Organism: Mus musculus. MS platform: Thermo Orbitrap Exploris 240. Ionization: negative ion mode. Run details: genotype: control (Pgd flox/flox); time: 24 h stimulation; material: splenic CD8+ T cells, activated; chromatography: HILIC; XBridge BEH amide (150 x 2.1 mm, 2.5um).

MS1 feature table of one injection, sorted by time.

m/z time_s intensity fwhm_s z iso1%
114.056 953 4.8e4 96 - -
402.915 953 4.2e4 4 - -
494.886 953 4.1e4 4 - -
287.969 953 4.0e4 3 - -
241.217 953 3.7e4 33 - -
176.984 954 6.4e5 10 - -
188.939 954 6.2e5 4 - -
200.955 954 4.0e5 13 - -
262.955 954 2.5e5 7 - -
294.904 954 2.5e5 7 - -
240.947 954 2.4e5 8 - -
376.905 954 2.4e5 5 - -
334.896 954 1.3e5 7 - -
400.867 954 1.2e5 7 - -
306.919 954 1.2e5 5 - -
298.932 954 9.1e4 23 - -
206.950 954 8.9e4 5 - -
416.898 954 8.7e4 4 - -
368.918 954 7.5e4 4 - -
347.884 954 6.6e4 4 - -
612.797 954 5.1e4 3 - -
356.903 954 4.9e4 4 - -
278.932 954 4.6e4 9 - -
164.978 954 4.2e4 9 - -
346.910 954 4.0e4 7 - -
312.914 954 3.8e4 4 - -
320.914 954 3.5e4 20 - -
78.959 955 6.5e5 5 - -
228.932 955 4.8e5 7 - -
144.975 955 2.2e5 12 - -
162.960 955 2.0e5 7 - -
220.945 955 1.4e5 7 - -
198.966 955 7.4e4 7 - -
272.922 955 7.0e4 6 - -
264.908 955 5.7e4 16 - -
100.986 956 3.1e5 11 - -
224.916 956 1.2e5 19 - -
134.973 956 6.0e4 21 - -
125.899 956 5.2e4 8 - -
244.906 956 4.3e4 8 - -
116.935 956 4.1e4 65 - -
118.952 956 3.8e4 26 - -
136.962 956 3.6e4 24 - -
436.844 956 3.5e4 11 - -
123.902 957 2.3e5 22 - -
112.986 959 1.7e5 22 - -
114.936 959 1.1e5 57 - -
242.080 959 4.0e4 18 - -
505.988 960 3.9e4 43 1 26
338.987 962 6.1e4 92 - -
78.959 965 6.1e5 21 - -
216.929 965 1.2e5 67 - -
155.002 967 3.1e5 19 - -
119.017 967 2.1e5 12 - -
260.892 967 5.5e4 24 - -
194.947 968 1.4e5 96 - -
238.910 970 4.6e4 26 - -
174.947 972 1.7e5 19 - -
198.918 972 5.3e4 65 - -
131.083 975 4.4e5 7 - -
213.086 978 5.7e5 6 1 6
172.958 978 4.0e5 6 - -
171.075 978 3.4e5 6 1 5
251.042 978 3.3e5 6 1 4
191.020 978 2.3e5 21 - -
285.155 979 2.0e5 15 1 9
215.065 979 8.7e4 9 - -
253.078 979 8.2e4 8 - -
154.062 981 3.0e5 21 1 5
133.014 981 1.8e5 46 1 4
123.902 981 1.7e5 60 - -
305.048 981 1.5e5 32 1 4
229.060 981 7.0e4 16 1 7
227.071 981 5.7e4 30 - -
370.999 981 5.5e4 21 - -
333.045 981 4.7e4 24 1 9
213.086 982 5.9e5 14 1 6
199.170 982 1.1e5 182 - -
112.986 984 1.5e5 24 - -
130.088 987 7.5e4 68 - -
270.003 988 7.7e4 120 - -
96.972 988 4.7e4 37 - -
194.906 994 3.1e5 17 - -
196.994 994 2.1e5 24 - -
174.947 994 1.9e5 23 - -
121.030 1001 2.2e5 14 - -
174.947 1005 2.2e5 11 - -
235.954 1014 5.4e4 16 - -
174.947 1016 3.0e5 14 - -
194.906 1017 5.3e5 30 - -
196.994 1020 3.2e5 25 - -
154.062 1020 1.8e5 25 - -
155.002 1021 4.4e5 49 - -
232.925 1021 1.2e5 65 - -
119.017 1023 3.0e5 52 - -
78.959 1023 1.8e5 14 - -
195.086 1023 1.5e5 11 1 4
166.984 1023 1.3e5 62 - -
121.030 1024 2.4e5 11 - -
255.108 1024 1.7e5 13 1 8
